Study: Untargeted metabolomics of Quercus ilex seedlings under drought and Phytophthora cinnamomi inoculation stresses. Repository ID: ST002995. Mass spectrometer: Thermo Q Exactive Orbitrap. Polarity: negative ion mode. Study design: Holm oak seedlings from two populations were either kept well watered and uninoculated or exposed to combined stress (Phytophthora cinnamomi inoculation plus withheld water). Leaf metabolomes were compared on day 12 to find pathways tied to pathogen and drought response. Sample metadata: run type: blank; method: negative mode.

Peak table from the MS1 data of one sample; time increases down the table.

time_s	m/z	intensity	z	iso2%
807	112.419	8.9e5	-	-
807	96.519	5.1e5	-	-
807	97.423	5.0e5	-	-
807	363.845	4.9e5	-	-
807	89.024	1.9e6	-	-
807	112.982	1.7e6	-	-
807	203.906	4.0e5	-	-
807	245.862	4.0e5	-	-
807	327.824	2.2e5	-	-
807	100.933	2.8e6	-	-
807	443.812	1.8e6	-	-
807	465.794	1.3e6	1	-
807	367.816	8.6e5	-	-
807	413.822	6.4e5	-	-
807	563.771	6.2e5	-	-
807	296.846	5.0e5	-	-
807	434.817	3.3e5	-	-
807	335.845	2.0e5	-	-
807	594.700	1.7e5	-	-
808	256.874	7.0e5	-	-
808	541.788	5.4e5	-	-
808	112.972	3.7e5	-	-
808	356.824	2.0e5	-	-
808	194.954	2.0e5	-	-
808	112.418	6.2e5	-	-
808	191.020	3.0e5	-	-
808	512.739	1.8e5	-	-
808	127.040	1.7e5	-	-
809	241.897	2.2e5	-	-
809	205.902	3.0e5	-	-
809	238.863	1.9e5	-	-
809	123.009	1.1e6	-	-
809	113.000	1.8e5	-	-
810	100.933	2.3e6	-	-
810	358.819	1.1e6	-	-
810	391.840	1.1e6	-	-
810	242.895	2.3e5	-	-
810	639.765	1.9e5	-	-
811	441.823	6.7e5	-	-
811	243.896	3.1e5	-	-
811	341.337	1.7e5	-	-
811	100.933	2.5e6	-	-
811	324.860	2.7e5	-	-
811	154.946	1.9e5	-	-
811	239.860	1.8e5	-	-
812	354.850	3.9e5	-	-
812	242.893	3.2e5	-	-
812	299.850	1.6e5	-	-
812	292.923	3.4e6	-	-
812	109.029	1.5e6	-	-
812	240.859	2.0e5	-	-
812	113.556	8.9e5	-	-
812	112.419	8.8e5	-	-
812	284.868	5.7e5	-	-
812	97.423	4.4e5	-	-
812	156.895	3.0e5	-	-
812	356.824	1.6e5	-	-
813	96.519	4.3e5	-	-
813	112.972	2.7e5	-	-
813	161.894	1.9e5	-	-
813	265.868	2.4e5	-	-
813	112.982	2.1e6	-	-
813	151.896	3.1e5	-	-
814	87.009	7.3e5	-	-
814	315.864	1.7e5	-	-
814	334.851	2.6e5	-	-
815	162.893	4.3e5	-	-
815	206.899	3.1e5	-	-
815	158.893	2.1e5	-	-
815	490.757	1.8e5	-	-
815	219.014	1.6e5	-	-
815	113.558	2.8e5	-	-
815	302.879	1.6e5	-	-
816	125.024	3.1e6	-	-
816	75.009	7.5e5	-	-
816	315.836	2.9e5	-	-
816	376.832	1.9e5	-	-
816	97.423	3.9e5	-	-
817	89.024	1.9e6	-	-
817	309.870	2.0e5	-	-
817	236.861	1.7e5	-	-
818	236.930	4.4e5	-	-
818	78.958	1.8e5	-	-
818	125.024	3.2e6	-	-
818	112.419	8.5e5	-	-
818	96.519	4.0e5	-	-
818	242.859	2.2e5	-	-
818	242.895	2.2e5	-	-
819	387.114	3.1e5	-	-
819	97.424	2.8e5	-	-
820	100.933	2.3e6	-	-
820	345.825	3.9e5	-	-
821	112.981	1.9e6	-	-
821	367.807	1.7e5	-	-
821	78.958	1.7e5	-	-
822	89.024	1.7e6	1	-
822	99.009	2.9e5	-	-
822	112.946	2.7e5	-	-
822	113.556	9.2e5	-	-
822	112.419	9.2e5	-	-
822	96.519	4.0e5	-	-
823	98.964	2.1e5	-	-
824	125.024	2.8e6	-	-
824	293.854	3.3e5	-	-
825	194.937	1.9e6	-	-
825	112.418	7.6e5	-	-
825	113.556	7.3e5	-	-
826	291.866	2.3e5	-	-
826	216.909	1.7e5	-	-
826	242.895	2.3e5	-	-
827	89.024	1.6e6	-	-
827	241.883	9.9e5	-	-
827	113.024	7.2e5	-	-
828	96.520	2.5e5	-	-
828	75.009	6.0e5	-	-
829	100.933	2.6e6	-	-
829	213.888	1.8e5	-	-
829	247.849	7.0e5	-	-
830	125.024	3.3e6	-	-
830	109.029	1.5e6	-	-
830	98.956	9.4e5	-	-
830	242.895	2.0e5	-	-
831	196.885	3.9e5	-	-
831	113.556	7.4e5	-	-
831	112.419	7.3e5	-	-
831	97.424	3.3e5	-	-
831	114.952	2.0e5	-	-
832	125.024	2.9e6	-	-
832	75.009	7.5e5	-	-
833	112.982	2.2e6	-	-
833	238.901	2.0e5	-	-
833	113.556	8.1e5	-	-
833	112.418	7.9e5	-	-
833	97.423	3.3e5	-	-
835	96.519	3.6e5	-	-
836	75.009	7.9e5	-	-
837	142.975	3.2e6	-	-
837	125.024	3.0e6	-	-
837	100.933	2.6e6	-	-
837	314.896	7.0e5	-	-
837	112.418	5.0e5	-	-
838	336.877	2.9e5	-	-
838	97.424	2.6e5	-	-
839	89.024	1.6e6	1	-
839	113.012	1.5e5	-	-
840	242.895	2.3e5	-	-
840	113.556	1.1e6	-	-
840	112.420	1.0e6	-	-
840	118.927	5.2e5	-	-
840	97.423	4.3e5	-	-
840	96.519	4.2e5	-	-
841	204.893	2.2e5	-	-
842	112.419	7.9e5	-	-
842	242.893	2.0e5	-	-
842	118.927	4.8e5	-	-
843	89.024	1.3e6	-	-
843	412.871	1.6e5	-	-
844	75.009	6.8e5	-	-
844	100.933	2.5e6	-	-
844	112.982	2.0e6	-	-
844	109.029	1.2e6	-	-
844	98.974	1.2e6	-	-
844	113.024	8.1e5	-	-
845	113.556	8.1e5	-	-
846	113.556	8.8e5	-	-
846	112.419	8.7e5	-	-
846	96.519	3.6e5	-	-
846	97.423	3.6e5	-	-
846	242.894	1.8e5	-	-
846	112.982	2.3e6	-	-
846	89.024	1.3e6	-	-
848	100.934	2.6e6	-	-
848	113.556	5.8e5	-	-
848	97.424	2.5e5	-	-
848	112.996	2.1e5	-	-
852	112.419	6.8e5	-	-
852	242.893	2.2e5	-	-
853	112.420	5.2e5	-	-
855	75.009	6.2e5	-	-
855	112.418	4.6e5	-	-
855	118.927	4.4e5	-	-
855	109.029	1.2e6	-	-
856	125.024	2.8e6	-	-
856	100.933	2.7e6	-	-
856	96.518	3.1e5	-	-
856	75.009	6.6e5	-	-
857	112.982	1.9e6	-	-
858	101.024	7.1e5	-	-
858	194.955	1.5e5	-	-
858	100.933	2.6e6	-	-
859	118.927	4.3e5	-	-
859	96.519	2.7e5	-	-
860	109.029	1.1e6	-	-
860	123.009	7.7e5	-	-
860	96.966	6.5e5	-	-
861	101.024	7.2e5	-	-
861	242.895	1.7e5	-	-
861	113.556	7.0e5	-	-
861	97.423	2.5e5	-	-
862	113.558	5.6e5	-	-
